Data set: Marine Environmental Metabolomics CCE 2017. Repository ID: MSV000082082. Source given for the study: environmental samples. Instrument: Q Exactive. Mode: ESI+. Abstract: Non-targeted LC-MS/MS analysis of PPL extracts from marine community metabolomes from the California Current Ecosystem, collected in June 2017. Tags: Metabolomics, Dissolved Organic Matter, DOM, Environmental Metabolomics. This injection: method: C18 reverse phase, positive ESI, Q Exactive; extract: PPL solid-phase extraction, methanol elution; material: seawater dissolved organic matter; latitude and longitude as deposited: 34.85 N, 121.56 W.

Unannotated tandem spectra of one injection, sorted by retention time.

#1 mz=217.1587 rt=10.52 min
(80.9480, 8)  (90.9766, 2)
(119.0856, 1)  (133.1012, 8)
(157.1012, 2)  (159.1169, 2)
(161.0965, 1)  (171.1169, 5)
(175.1119, 1)  (175.1482, 5)
(181.0495, 1)  (184.1248, 13)
(199.1481, 18)  (217.1589, 100)

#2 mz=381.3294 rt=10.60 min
(95.0160, 1)  (113.0161, 1)
(129.0479, 14)  (131.0272, 2)
(145.0428, 19)  (147.0224, 1)
(347.2879, 2)  (363.3191, 7)
(365.2996, 4)  (381.3299, 100)

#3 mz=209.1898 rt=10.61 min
(81.0701, 5)  (93.0699, 4)
(95.0856, 8)  (97.0647, 6)
(107.0856, 4)  (111.0804, 7)
(117.9597, 4)  (121.1012, 6)
(125.0961, 12)  (135.1167, 4)
(139.1116, 11)  (153.1273, 6)
(191.1794, 4)  (209.1900, 100)

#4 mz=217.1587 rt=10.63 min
(80.9480, 2)  (119.0855, 2)
(133.1013, 3)  (143.0856, 2)
(157.1013, 4)  (159.1170, 3)
(161.0963, 2)  (170.1092, 3)
(171.1169, 19)  (173.1325, 2)
(175.1483, 3)  (184.1246, 2)
(199.1482, 14)  (217.1590, 100)

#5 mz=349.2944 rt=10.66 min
(83.0857, 2)  (85.1013, 18)
(87.0440, 1)  (89.0598, 100)
(97.1012, 3)  (99.1169, 2)
(107.0703, 7)  (133.0860, 36)
(151.0967, 7)  (177.1123, 5)
(195.1226, 20)  (243.2331, 1)
(349.2977, 6)

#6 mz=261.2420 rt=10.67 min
(85.1013, 33)  (89.0598, 100)
(97.1015, 1)  (99.1170, 2)
(107.0703, 71)  (130.0865, 1)
(261.2431, 1)

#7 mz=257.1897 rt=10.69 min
(95.0856, 16)  (105.0699, 20)
(123.0805, 23)  (131.0856, 50)
(133.1012, 39)  (135.1168, 41)
(145.1013, 33)  (159.1170, 16)
(161.1326, 21)  (171.1169, 18)
(173.1326, 100)  (201.1275, 18)
(215.1797, 26)  (257.1899, 55)

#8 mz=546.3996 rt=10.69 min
(85.1014, 23)  (87.0441, 9)
(89.0598, 100)  (121.0649, 38)
(133.0860, 70)  (147.0810, 11)
(149.0962, 8)  (165.0913, 24)
(177.1124, 15)  (209.1171, 10)
(247.2057, 27)  (291.2316, 38)
(403.2337, 21)  (529.3743, 24)

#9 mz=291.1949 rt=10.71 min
(119.0492, 1)  (147.0441, 82)
(179.0704, 49)  (188.0833, 1)
(203.1067, 100)  (235.1330, 49)
(259.1692, 46)  (291.1959, 4)

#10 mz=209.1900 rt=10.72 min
(81.0700, 3)  (83.0856, 3)
(85.1012, 4)  (93.0700, 5)
(95.0856, 10)  (97.0649, 6)
(107.0855, 4)  (109.1012, 2)
(111.0805, 45)  (113.0961, 4)
(121.1014, 2)  (135.1170, 3)
(153.1274, 3)  (209.1902, 100)

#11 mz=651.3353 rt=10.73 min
(120.9662, 23)  (153.1220, 4)
(164.0091, 15)  (184.0738, 4)
(236.0340, 4)  (244.0240, 3)
(260.7117, 4)  (332.1823, 4)
(389.0767, 4)  (449.4556, 5)
(510.4264, 61)  (608.4040, 15)
(651.3358, 100)

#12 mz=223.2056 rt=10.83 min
(81.0700, 11)  (85.1013, 12)
(95.0856, 21)  (107.0855, 9)
(109.1012, 26)  (111.0805, 7)
(113.0961, 14)  (121.1012, 18)
(129.1275, 7)  (135.1168, 6)
(165.1638, 6)  (167.1432, 16)
(205.1952, 11)  (223.2059, 100)
